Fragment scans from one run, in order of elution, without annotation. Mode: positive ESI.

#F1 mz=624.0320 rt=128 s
289.9409=20
331.9543=21
393.9733=43
413.9770=23
415.9744=32
455.9866=46
475.9919=25
477.9899=95
540.0059=169
541.0121=39
558.0181=48
622.0300=999
624.0363=24

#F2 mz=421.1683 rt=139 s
172.0875=122
179.0596=104
188.0939=103
200.8882=116
232.9436=103
271.9931=119
326.1691=119
335.1629=191
337.1662=133
339.2006=278
357.2046=152
375.2176=122
403.1530=117
421.1656=999

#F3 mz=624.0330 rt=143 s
289.9424=26
290.9236=25
311.9504=21
331.9531=21
351.9622=37
393.9688=58
415.9740=28
455.9820=31
475.9941=53
477.9883=74
540.0036=120
558.0147=67
622.0275=999
624.0321=23

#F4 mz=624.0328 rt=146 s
351.9590=33
393.9692=53
413.9762=31
415.9727=29
455.9885=24
475.9939=51
477.9887=51
478.9870=22
540.0056=174
541.0065=32
558.0166=48
559.0202=20
622.0294=999
624.0375=42

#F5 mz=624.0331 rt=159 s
287.9415=27
349.9652=24
393.9709=21
413.9784=25
455.9853=29
475.9954=31
477.9875=84
540.0046=154
541.0101=21
558.0160=58
622.0285=999
624.0306=35

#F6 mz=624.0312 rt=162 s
336.9451=22
393.9714=49
413.9708=38
455.9890=30
475.9945=28
477.9919=62
540.0057=186
558.0150=75
559.0211=26
622.0292=999
624.0323=42

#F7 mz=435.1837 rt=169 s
129.1000=65
130.0502=55
136.0773=75
145.0207=62
187.1058=62
204.1073=58
255.0548=54
285.0362=54
287.1135=91
318.7026=59
361.1456=363
362.1520=57
371.2375=55
435.1847=999

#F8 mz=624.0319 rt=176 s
331.9546=31
351.9562=30
393.9710=46
413.9767=32
455.9867=42
475.9976=47
477.9890=52
540.0056=172
541.0053=22
558.0204=60
622.0291=999
624.0293=54

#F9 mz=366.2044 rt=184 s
119.0479=107
119.0875=133
129.1015=113
133.0879=93
136.0762=999
137.0767=204
146.0651=129
157.1347=112
173.1264=136
203.1221=126
208.0208=121
210.0302=153
279.1269=130
306.1389=113

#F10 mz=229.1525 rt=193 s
127.0549=53
130.0602=53
153.0558=44
154.0656=433
155.0675=223
156.0676=50
179.0618=78
180.0660=53
181.0760=999
182.0789=255
183.0845=59
199.0863=704
200.0883=144
227.0795=58

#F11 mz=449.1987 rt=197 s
120.0805=308
127.0491=109
127.0872=117
129.1020=131
136.0764=148
166.0829=125
178.0502=153
213.0762=178
215.1369=220
247.1083=156
256.1066=117
330.1915=121
332.0905=108
449.1970=999

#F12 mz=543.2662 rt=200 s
110.0710=263
171.1466=112
187.1081=160
195.0868=111
279.1335=999
280.1337=258
281.1359=96
318.1910=182
324.1291=179
336.2039=567
337.2110=113
439.1537=395
440.1553=103
510.1871=192

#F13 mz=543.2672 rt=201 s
110.0722=442
195.0862=286
237.1332=73
279.1334=999
280.1371=150
306.1205=63
324.1318=79
336.2019=193
439.1577=175
472.1995=68
482.2013=102
510.1942=135
522.2657=60
538.2218=62

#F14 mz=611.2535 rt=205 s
150.0928=195
169.1320=103
262.0800=91
277.1545=123
279.1325=265
280.9332=113
313.2223=95
333.0548=93
346.1662=142
403.1585=172
404.1526=101
417.1701=229
477.2379=112
611.2507=999

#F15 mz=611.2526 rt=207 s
121.0828=157
219.0809=191
242.0989=177
249.1656=160
278.1616=150
279.1351=226
319.6649=140
327.0064=157
349.9584=146
350.0588=186
390.1509=150
420.1128=159
537.3274=142
611.2504=999

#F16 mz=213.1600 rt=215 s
128.9229=270
130.9138=263
131.9197=286
131.9872=174
134.1218=162
137.0334=166
156.0120=335
162.0607=169
167.9622=160
185.9741=350
201.9464=999
203.9453=626
203.9861=375
204.9460=265

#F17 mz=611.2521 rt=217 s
213.0687=33
285.0183=56
299.1122=61
315.1483=30
327.1373=33
327.2322=35
385.2274=33
417.1714=199
418.1749=52
551.2240=81
552.2505=32
593.2390=138
595.2706=40
611.2523=999

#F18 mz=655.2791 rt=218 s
110.0680=88
156.0096=116
211.1444=115
256.0622=122
285.0172=151
305.1488=100
386.8599=95
387.1513=89
414.1046=98
440.2012=89
497.9572=110
508.2339=91
653.2969=145
655.2825=999

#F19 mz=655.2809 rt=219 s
127.1187=87
148.0766=98
156.0104=126
170.0727=92
217.0748=84
243.1049=86
252.0132=107
285.0167=139
339.1772=106
374.2231=91
461.1978=82
622.9544=142
653.3030=90
655.2809=999

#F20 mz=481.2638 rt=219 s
136.0762=232
155.0711=194
156.0124=181
195.1072=108
199.1847=121
323.1823=122
327.1646=119
341.2383=110
342.1636=105
358.9856=127
360.9788=117
406.1582=121
479.2204=111
481.2598=999

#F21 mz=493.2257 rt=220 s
120.0786=171
136.0759=155
140.0721=183
156.0121=275
191.1146=156
215.1351=234
242.0507=188
285.0201=156
313.2024=161
329.1739=193
374.9570=153
376.9578=158
419.1835=172
493.2230=999

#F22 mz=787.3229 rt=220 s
203.0758=88
230.0827=135
274.0974=140
285.0207=98
342.6602=97
358.9901=104
385.0127=93
416.2025=96
437.0206=88
438.1831=89
472.0657=92
608.6896=92
769.3066=92
787.3259=999

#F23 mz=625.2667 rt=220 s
156.0105=58
196.0972=61
197.0964=47
285.0237=69
413.9770=90
455.9833=65
475.9902=60
477.9870=54
540.0035=144
541.0163=59
558.0174=65
622.0286=999
623.0280=290
625.2668=262

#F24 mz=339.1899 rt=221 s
120.0833=91
123.0789=83
136.0749=351
150.0870=83
151.0754=121
163.0894=140
164.0708=86
181.0996=216
182.0799=101
194.1158=82
196.0959=999
197.0803=430
205.1316=76
229.1544=84

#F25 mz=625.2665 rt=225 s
373.9821=39
393.9710=67
415.9732=42
417.1700=56
477.9850=68
540.0049=137
541.0119=69
558.0162=82
559.0105=59
607.2614=84
622.0295=999
622.1201=53
623.0291=353
625.2648=420

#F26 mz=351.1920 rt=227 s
99.0947=32
105.0688=24
120.0816=221
121.0868=27
165.0663=27
178.0721=29
180.0798=116
191.0719=33
192.0793=49
206.0820=85
207.0910=999
208.0930=86
209.1026=36
308.1760=59

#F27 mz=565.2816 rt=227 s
108.0465=168
145.0610=87
156.0099=193
169.1300=77
187.1104=78
210.1544=73
216.1411=75
276.1324=86
285.0218=229
327.0344=73
347.9970=80
361.1227=74
510.0940=79
565.2798=999

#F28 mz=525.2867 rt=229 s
129.1034=106
153.1036=70
171.1150=83
187.1088=154
200.1358=159
201.1164=75
279.1320=74
314.1374=62
320.1516=64
341.2249=113
412.2212=75
482.7536=59
486.2188=63
525.2842=999

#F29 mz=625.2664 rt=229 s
351.9658=42
393.9672=94
415.9703=45
416.9633=43
455.9801=45
475.9926=72
477.9935=120
540.0057=191
541.0024=105
558.0173=84
559.0186=49
622.0279=999
623.0291=315
625.2673=298

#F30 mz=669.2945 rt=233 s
128.0368=106
130.1008=101
136.0763=101
173.1215=98
289.1481=98
312.1956=98
397.9552=98
425.9380=97
475.2058=108
535.2460=109
597.2382=112
602.3301=97
667.2805=126
669.2951=999

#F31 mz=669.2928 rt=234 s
129.0999=102
185.1667=104
187.1075=96
297.1852=118
341.2144=123
354.6667=86
376.1403=96
388.1469=118
595.2635=103
622.0312=101
623.0554=93
651.2717=87
661.9004=90
669.2940=999

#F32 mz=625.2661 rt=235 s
140.0161=54
351.9557=85
393.9659=98
413.9755=59
417.1711=81
455.9848=59
475.9915=74
540.0056=144
541.0043=96
551.2360=106
558.0151=63
622.0303=999
623.0284=459
625.2703=398

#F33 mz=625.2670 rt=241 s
287.9582=49
289.9450=46
393.9756=56
395.9591=52
413.9796=64
415.9641=72
475.9890=77
477.9870=95
540.0038=162
541.0057=61
558.0151=75
622.0273=999
623.0297=421
625.2664=517

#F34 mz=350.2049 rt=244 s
120.0804=999
129.0577=142
146.0622=258
149.0601=181
157.1292=142
161.0575=165
191.1193=191
207.0932=156
208.0691=153
222.0806=165
223.0855=764
224.0867=216
331.1564=163
348.1737=205

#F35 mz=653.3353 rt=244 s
159.0634=73
171.1136=51
180.1191=50
185.1639=76
187.1100=72
215.1370=76
274.1545=56
279.9378=48
301.1496=49
303.1344=54
650.2582=55
651.2325=48
651.2769=51
653.3335=999

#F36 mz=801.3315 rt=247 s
143.0643=60
361.1572=65
367.1923=75
372.6555=63
395.1725=67
407.1494=105
416.0926=61
417.1747=91
493.2968=60
532.1275=63
607.2537=99
608.2797=71
669.2977=84
801.3318=999

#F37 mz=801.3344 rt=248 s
190.1577=62
207.1055=59
212.0994=60
213.0750=64
321.1332=77
376.0668=60
376.2056=70
414.6826=81
476.5500=65
607.2640=59
642.0553=65
644.0262=67
669.2872=77
801.3347=999

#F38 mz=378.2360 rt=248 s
103.0548=119
104.0587=60
120.0817=999
121.0861=92
148.0708=63
150.0894=59
172.1142=140
176.1075=66
191.1842=71
201.1283=63
217.1348=66
219.1481=351
263.1367=65
279.1683=217

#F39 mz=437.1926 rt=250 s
120.0805=57
180.0787=146
191.0715=122
192.0685=112
195.0811=73
206.0848=93
207.0921=999
208.0937=241
215.1387=48
229.1562=51
235.0959=111
237.1017=66
239.1061=49
334.1612=96

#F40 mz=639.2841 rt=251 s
157.0966=65
166.0809=75
185.1635=60
199.1958=63
213.0721=71
214.0629=62
251.1020=62
387.7006=60
417.1696=134
438.1805=79
559.1920=73
621.2764=102
637.2959=82
639.2794=999

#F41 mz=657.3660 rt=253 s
97.0458=44
120.0818=52
129.1152=42
164.0736=64
173.1270=48
203.1022=55
205.0967=52
217.0894=51
240.1001=48
336.0726=46
347.1640=59
406.0740=42
406.1461=53
657.3663=999

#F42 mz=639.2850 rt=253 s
95.0588=153
122.0703=107
136.0751=117
137.0590=113
199.1903=110
213.1652=127
286.1245=114
315.1320=203
316.0586=159
334.1513=142
382.1396=122
417.1656=162
637.2646=115
639.2839=999

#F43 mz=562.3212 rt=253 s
120.0806=201
157.0920=218
173.0799=160
185.0935=149
195.1127=157
214.1252=232
215.1396=999
216.1382=201
226.1183=148
233.1669=235
261.1564=255
299.1718=158
302.1715=177
560.2882=172

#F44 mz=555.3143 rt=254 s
120.0826=120
129.1031=119
155.0752=155
164.0710=127
173.1254=113
199.1780=124
215.1381=126
217.1208=120
218.1187=133
227.1015=136
227.1748=117
229.1541=999
355.1649=176
466.2318=125

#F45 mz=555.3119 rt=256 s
120.0825=189
136.0741=401
155.0839=186
166.0904=153
186.1334=239
199.0750=160
206.0798=160
217.1198=211
223.1108=189
229.1550=999
230.1527=230
266.0970=213
284.1241=230
373.1148=206

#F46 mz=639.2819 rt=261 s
143.1202=188
171.1152=180
173.1348=225
187.1070=164
219.1213=178
229.1541=805
244.1306=188
245.0908=170
322.1396=166
342.2350=166
372.1829=247
388.1158=220
562.2045=224
639.2856=999

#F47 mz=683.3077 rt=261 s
127.0350=95
213.0853=102
217.0660=97
219.1225=95
227.1733=123
344.0893=176
371.1559=104
385.1999=102
459.2279=102
493.2222=112
622.0225=102
667.2607=111
680.2851=152
683.3100=999

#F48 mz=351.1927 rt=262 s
153.0363=65
163.0838=60
166.0808=58
175.1194=76
180.0821=205
190.0674=63
192.0796=96
195.1420=68
196.0963=238
205.0729=54
206.0829=146
207.0910=999
208.0956=238
308.1755=102

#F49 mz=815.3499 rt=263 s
127.0379=155
191.0897=121
194.1226=104
271.0780=151
426.1597=135
428.1604=101
440.3049=121
450.1824=123
460.6770=97
580.2853=96
599.1052=96
643.2346=99
697.4836=108
815.3474=999

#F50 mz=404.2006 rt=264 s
105.0703=426
120.0788=451
120.1069=337
125.0228=402
136.0753=313
140.0490=313
160.0752=321
168.0997=564
188.0639=390
283.0693=317
311.7077=361
322.1454=333
391.1916=325
404.1985=999

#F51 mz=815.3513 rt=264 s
132.0990=132
212.1042=129
218.0861=129
233.1712=172
335.1328=177
368.0688=129
385.0864=139
472.6527=141
493.1687=139
532.2289=139
627.0988=132
633.4914=132
813.3719=173
815.3528=999

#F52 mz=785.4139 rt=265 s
136.0727=126
159.0677=154
169.0966=127
229.1577=104
297.9172=94
381.1412=92
403.1707=106
443.2879=101
447.4703=97
517.6782=104
525.6003=106
578.0703=96
654.2106=100
785.4130=999

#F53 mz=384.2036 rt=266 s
137.0616=423
148.0725=527
166.0831=999
179.1173=605
205.0908=413
208.0924=497
213.0808=463
215.0865=522
240.1223=758
241.1192=428
258.1367=482
313.2002=438
323.1318=408
365.1344=423

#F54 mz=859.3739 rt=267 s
129.1051=109
137.0193=102
147.0551=109
155.0829=107
215.1460=105
319.2169=103
336.1124=112
379.1957=106
387.1370=107
479.2007=113
580.9941=119
627.2531=105
727.3360=119
859.3782=999

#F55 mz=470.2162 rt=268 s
120.0834=349
128.0716=199
129.1010=205
155.1221=201
167.0689=999
183.1140=220
209.0810=245
210.0865=222
216.1004=207
293.1509=286
325.0790=218
343.0876=199
373.0966=288
375.0653=199

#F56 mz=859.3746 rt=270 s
170.1218=110
198.1228=123
355.0887=111
367.0744=113
444.0780=135
451.1658=108
454.0626=120
545.2907=151
575.1114=111
656.1902=135
671.1909=120
725.1508=120
741.3088=149
859.3776=999

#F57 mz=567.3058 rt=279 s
144.0814=214
153.0692=182
173.0803=271
201.1279=180
217.1059=174
219.1414=203
220.0634=230
233.0661=180
285.1300=193
339.1624=211
429.0784=253
564.2891=431
564.7916=429
567.2975=999

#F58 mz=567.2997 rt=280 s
113.0603=190
129.0991=174
217.1069=155
229.1591=184
263.1396=196
302.1176=153
305.1596=172
393.2085=172
411.1178=152
455.2321=148
564.2847=153
564.7892=286
565.2872=191
567.2959=999

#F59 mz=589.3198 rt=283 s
155.0716=127
171.1099=104
177.1123=123
215.1423=111
217.1372=96
228.0762=93
231.1152=108
261.1330=101
283.1200=107
393.2072=143
586.3021=232
586.8062=351
587.3072=208
589.3129=999

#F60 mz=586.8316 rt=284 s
133.0857=999
155.0715=393
164.0661=404
174.0673=511
226.1168=323
226.1548=320
243.1291=356
269.1489=331
333.2039=345
437.2397=334
476.2472=327
564.2829=496
564.8035=514
565.2996=378

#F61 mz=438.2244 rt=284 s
123.0804=501
136.1106=231
139.0963=227
179.0737=223
182.0826=241
207.0915=999
209.0722=275
221.1366=296
257.1322=258
265.1135=256
321.6834=293
343.1643=433
344.1763=651
436.2470=472

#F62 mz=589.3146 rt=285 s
133.0855=173
171.1086=104
221.1027=107
229.1460=99
371.2184=103
402.1981=118
437.2288=132
521.2415=104
547.2546=149
564.7952=112
586.3040=171
586.8130=272
587.3088=164
589.3143=999

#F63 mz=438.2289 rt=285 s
110.0733=442
123.0793=415
124.0851=967
130.0806=374
144.0496=369
207.0924=999
208.0944=390
220.0252=302
257.1257=444
301.1566=439
343.1684=509
344.1685=671
383.1971=417
436.2466=396

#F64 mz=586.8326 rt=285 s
120.0770=486
133.0847=464
155.0654=451
177.1117=447
183.1115=447
261.1353=999
331.1786=495
349.1872=464
375.0658=416
393.2091=447
437.2563=606
564.8048=491
570.2168=376
585.2806=376

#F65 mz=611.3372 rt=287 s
141.0529=246
191.0771=242
261.1266=224
285.1635=220
287.1526=297
343.1662=301
344.1735=596
345.1760=313
349.1865=281
468.2371=285
470.2658=350
608.3094=429
608.8201=999
609.3157=336

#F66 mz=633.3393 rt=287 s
111.0481=202
123.0791=228
129.1013=206
160.0929=239
199.0892=248
200.1468=276
229.1496=221
293.1073=191
305.1604=215
314.2186=191
362.1968=200
370.0967=265
630.8255=328
633.3421=999

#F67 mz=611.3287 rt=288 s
133.0881=77
155.0707=82
239.0745=66
343.1649=124
345.1825=233
349.1783=95
470.2617=101
481.2449=68
486.2585=161
487.2598=67
608.3125=168
608.8143=118
609.3173=121
611.3259=999

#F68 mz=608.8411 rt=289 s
133.0874=613
171.1481=440
199.0943=451
263.1492=448
343.1627=991
344.1701=976
346.1779=482
349.1777=663
393.2060=656
470.2608=999
471.2671=687
477.2097=417
486.2568=780
586.3162=413

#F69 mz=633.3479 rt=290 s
111.0397=541
125.0584=620
133.0865=842
143.1207=669
177.1051=832
186.1335=492
199.0895=561
215.1376=536
305.1566=694
331.1711=536
363.1339=556
630.3225=999
630.8273=812
631.3253=517

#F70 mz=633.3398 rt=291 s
133.0841=91
144.0778=74
155.0701=64
177.1146=88
203.1001=70
343.1643=62
393.2079=125
437.2427=62
630.3298=289
630.4197=67
630.8298=176
631.3334=164
631.8259=78
633.3349=999

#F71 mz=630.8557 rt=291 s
111.0433=390
133.0846=840
137.0582=453
155.0695=999
188.0717=413
201.1195=410
217.1056=757
229.1528=519
261.1315=364
331.1727=678
393.2149=357
481.2642=393
608.3109=367
614.2717=453

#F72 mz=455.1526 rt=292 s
180.0815=134
192.0772=121
205.0739=76
206.0821=109
207.0912=999
208.0944=195
223.0851=363
235.0981=268
258.1050=84
294.1012=87
311.1283=70
347.1057=129
349.1027=70
361.1029=90

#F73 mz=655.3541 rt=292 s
133.0856=291
177.1094=149
230.1177=180
270.1079=186
276.1289=151
292.1776=153
305.1608=183
338.1310=149
373.1927=161
393.2094=204
481.2550=145
652.8336=196
653.8485=149
655.3506=999

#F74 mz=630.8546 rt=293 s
133.0860=999
155.0697=418
175.0925=359
177.1135=532
183.1487=480
233.0662=353
243.1217=608
261.1225=346
305.1593=532
327.2071=346
329.1552=372
349.1787=516
393.2087=405
481.2660=722

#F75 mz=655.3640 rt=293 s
131.0706=431
133.0862=999
137.0596=386
173.0769=610
177.0932=428
210.1137=386
229.1546=390
261.1278=507
289.0938=386
289.1565=435
331.1709=519
652.3478=670
652.8440=647
653.3414=610

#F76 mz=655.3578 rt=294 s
95.0511=59
111.0452=60
133.0854=115
137.0600=76
235.1110=56
258.1141=62
261.1284=56
301.1215=78
393.2056=62
394.2085=66
481.2528=64
652.3454=183
652.8438=205
655.3520=999

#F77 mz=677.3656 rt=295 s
120.0831=106
141.0612=117
189.0850=110
263.1432=105
283.1762=107
305.1523=122
350.1332=279
351.1342=121
393.2027=132
481.2622=122
548.2589=121
674.2993=116
674.3624=202
677.3664=999

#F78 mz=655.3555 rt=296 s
133.0860=128
166.0897=58
177.1105=86
201.1289=53
217.1021=63
331.1714=78
342.1430=56
394.2122=56
437.2350=122
481.2590=53
652.3401=150
652.8425=72
653.3447=121
655.3490=999

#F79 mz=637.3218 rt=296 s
271.1416=36
329.1468=24
343.1650=406
344.1728=999
345.1756=235
346.1762=33
468.2455=53
469.2564=198
470.2623=78
471.2637=26
512.2406=122
513.2468=45
637.3235=480

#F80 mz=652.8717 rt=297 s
120.0833=312
133.0858=999
134.1013=375
175.0967=324
177.1100=449
199.1025=318
203.0751=327
243.1264=464
287.1432=470
308.1529=363
349.1855=318
373.1713=380
393.2137=312
525.2935=384

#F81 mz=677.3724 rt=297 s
111.0428=60
133.0877=86
177.1137=70
205.1103=59
219.1181=55
235.1091=86
287.1444=63
349.1759=67
393.2120=70
481.2660=91
674.3533=158
674.8521=188
675.3679=112
677.3671=999

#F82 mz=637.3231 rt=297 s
120.0833=33
136.0777=42
263.1324=47
271.1404=30
343.1653=445
344.1733=999
345.1771=265
468.2462=29
469.2570=293
470.2603=106
471.2721=35
512.2385=158
513.2392=32
637.3234=393

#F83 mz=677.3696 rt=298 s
133.0842=106
137.0618=58
156.0743=45
261.1286=41
305.1536=46
310.2217=48
393.2077=49
437.2387=89
481.2708=70
674.3606=198
674.8550=167
675.3640=83
675.8660=77
677.3643=999

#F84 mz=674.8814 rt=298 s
111.0453=383
133.0869=999
134.0894=294
177.1103=496
217.1050=499
261.1317=541
305.1588=374
373.1893=278
393.2092=592
437.2338=513
463.2530=289
481.2667=543
525.2866=442
552.2709=273

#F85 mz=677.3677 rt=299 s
111.0432=48
133.0864=91
155.0687=81
177.1112=82
199.0951=48
261.1323=56
393.2044=48
481.2629=102
525.2878=66
569.3194=62
674.3550=93
674.8560=96
675.3657=69
677.3627=999

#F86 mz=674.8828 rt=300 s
99.0424=380
129.0519=354
133.0841=999
177.1141=725
261.1298=345
300.1722=552
349.1840=354
357.1932=324
359.1638=321
393.2118=333
437.2330=903
481.2608=497
635.3140=319
673.2636=511

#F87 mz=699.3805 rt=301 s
133.0878=114
155.0722=40
166.0894=46
177.1107=65
185.1639=41
261.1319=40
305.1594=55
349.1808=48
481.2607=60
526.2916=41
696.3740=113
696.8762=77
697.3630=89
699.3779=999

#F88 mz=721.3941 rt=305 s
117.0959=64
133.0857=166
178.0846=70
263.1418=58
305.1534=66
349.1746=58
365.1396=59
437.2377=67
477.1297=60
481.2567=64
718.3829=173
718.8809=78
719.3828=98
721.3908=999

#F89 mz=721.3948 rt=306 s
131.0712=108
133.0875=297
155.0718=84
177.1127=185
187.1083=71
219.0974=81
263.1410=88
288.1538=102
331.1768=84
481.2492=118
718.3782=152
718.8791=92
719.3930=111
721.3928=999

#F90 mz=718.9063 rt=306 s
95.0504=245
111.0433=230
131.0726=234
133.0878=999
155.0751=370
175.0962=405
177.1108=541
199.1022=278
221.1344=248
283.1753=230
287.1477=320
327.2038=274
331.1660=245
481.2651=340

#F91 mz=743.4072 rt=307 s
133.0841=73
155.0697=70
199.0966=53
227.1018=57
305.1536=88
343.1662=55
395.0739=53
437.2348=63
481.2561=89
525.2895=71
740.3990=133
740.8983=197
741.8994=66
743.4080=999

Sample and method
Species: Homo sapiens
MS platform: maXis
Study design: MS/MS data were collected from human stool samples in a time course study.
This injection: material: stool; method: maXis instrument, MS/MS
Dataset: Human Stool Study from Human Stool
Repository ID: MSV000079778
